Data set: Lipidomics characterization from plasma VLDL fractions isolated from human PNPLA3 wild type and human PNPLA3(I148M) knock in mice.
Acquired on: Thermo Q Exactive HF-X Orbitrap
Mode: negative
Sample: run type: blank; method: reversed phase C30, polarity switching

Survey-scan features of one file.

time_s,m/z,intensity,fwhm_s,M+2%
1071,221.9995,7.5e4,9,-
1072,526.4935,2.0e5,110,-
1072,250.1597,1.2e5,14,-
1072,285.9096,1.1e5,5,-
1072,246.9775,1.1e5,24,-
1072,582.5364,1.0e5,5,-
1072,243.0605,9.8e4,24,-
1074,249.2209,1.2e5,19,-
1074,253.0893,8.7e4,6,-
1075,525.4520,1.1e5,13,-
1075,342.0534,9.8e4,43,-
1075,227.0280,8.3e4,15,-
1075,440.4197,7.5e4,5,-
1075,500.9066,7.1e4,10,-
1076,248.9455,2.6e5,10,-
1076,641.4609,9.1e4,18,-
1076,751.7183,8.7e4,17,-
1077,991.9040,2.0e5,6,-
1077,1079.8593,1.9e5,8,-
1077,590.8983,7.8e4,5,-
1077,292.0901,7.4e4,13,-
1078,243.0605,1.2e5,19,-
1078,482.9575,1.1e5,17,-
1078,1001.8412,1.0e5,6,-
1078,317.9657,9.2e4,15,-
1078,294.1793,8.8e4,13,-
1078,582.9078,7.4e4,9,-
1078,637.5954,1.0e5,12,-
1078,385.9389,8.9e4,20,-
1078,699.4980,8.8e4,16,-
1078,399.9602,8.8e4,6,-
1078,346.9974,7.5e4,24,-
1079,236.1057,1.2e5,16,-
1079,372.1271,1.0e5,24,-
1079,466.9446,8.2e4,12,-
1080,384.0830,9.4e4,18,-
1080,221.9996,9.3e4,10,-
1080,244.1067,8.0e4,6,-
1080,597.5713,7.8e4,10,-
1081,232.9319,1.3e5,9,-
1081,456.8984,8.8e4,16,-
1081,375.1640,7.9e4,6,-
1082,680.6661,1.0e5,7,-
1082,640.8109,8.9e4,7,-
1083,568.8931,1.3e5,34,-
1083,306.9195,8.5e4,5,-
1084,1305.9532,1.7e5,16,-
1084,1767.9558,8.5e4,10,-
1084,503.4113,7.2e4,4,-
1085,264.9344,1.1e5,14,-
1085,550.9452,1.0e5,15,-
1085,493.4636,9.1e4,6,-
1085,483.4247,9.0e4,6,-
1085,221.1543,8.8e4,7,-
1085,371.9015,8.3e4,9,-
1085,635.5555,7.8e4,4,-
1085,472.9362,7.2e4,8,-
1086,743.5962,1.6e5,15,-
1087,649.6519,1.1e5,12,-
1087,304.9143,8.4e4,20,-
1088,203.0600,1.2e5,50,-
1088,594.9639,1.1e5,20,-
1088,552.9430,9.7e4,24,-
1088,1933.9275,9.3e4,21,-
1088,386.1302,7.8e4,8,-
1089,772.9590,1.5e5,18,-
1089,567.4982,1.0e5,28,-
1089,218.0781,1.0e5,17,-
1089,249.4396,7.6e4,6,-
1090,652.8293,1.1e5,24,-
1090,472.4075,1.1e5,18,-
1091,306.9194,1.1e5,12,-
1091,582.9086,1.1e5,14,-
1091,543.4885,7.1e4,10,-
1092,203.0205,1.1e5,53,-
1092,569.5397,8.6e4,10,-
1092,396.8917,1.0e5,50,-
1092,549.5265,9.0e4,24,-
1092,511.4370,7.9e4,6,-
1093,249.1199,1.1e5,13,-
1093,282.9429,1.0e5,8,-
1093,534.9312,9.4e4,7,-
1093,428.1016,8.5e4,13,-
1093,640.8106,8.1e4,8,-
1094,224.8685,1.9e5,38,-
1094,313.0466,1.2e5,26,-
1094,624.8593,9.6e4,11,-
1094,483.4247,9.1e4,16,-
1095,498.4622,1.3e5,10,-
1095,622.6232,9.5e4,10,-
1095,230.0414,9.0e4,13,-
1096,920.9537,1.1e5,11,-
1096,227.0281,9.8e4,11,-
1096,371.1686,8.9e4,7,-
1096,300.0819,8.8e4,7,-
1096,694.9581,8.6e4,35,-
1097,317.0968,1.4e5,36,-
1097,1533.9554,1.2e5,23,-
1097,521.4944,1.2e5,15,-
1097,637.5953,1.0e5,6,-
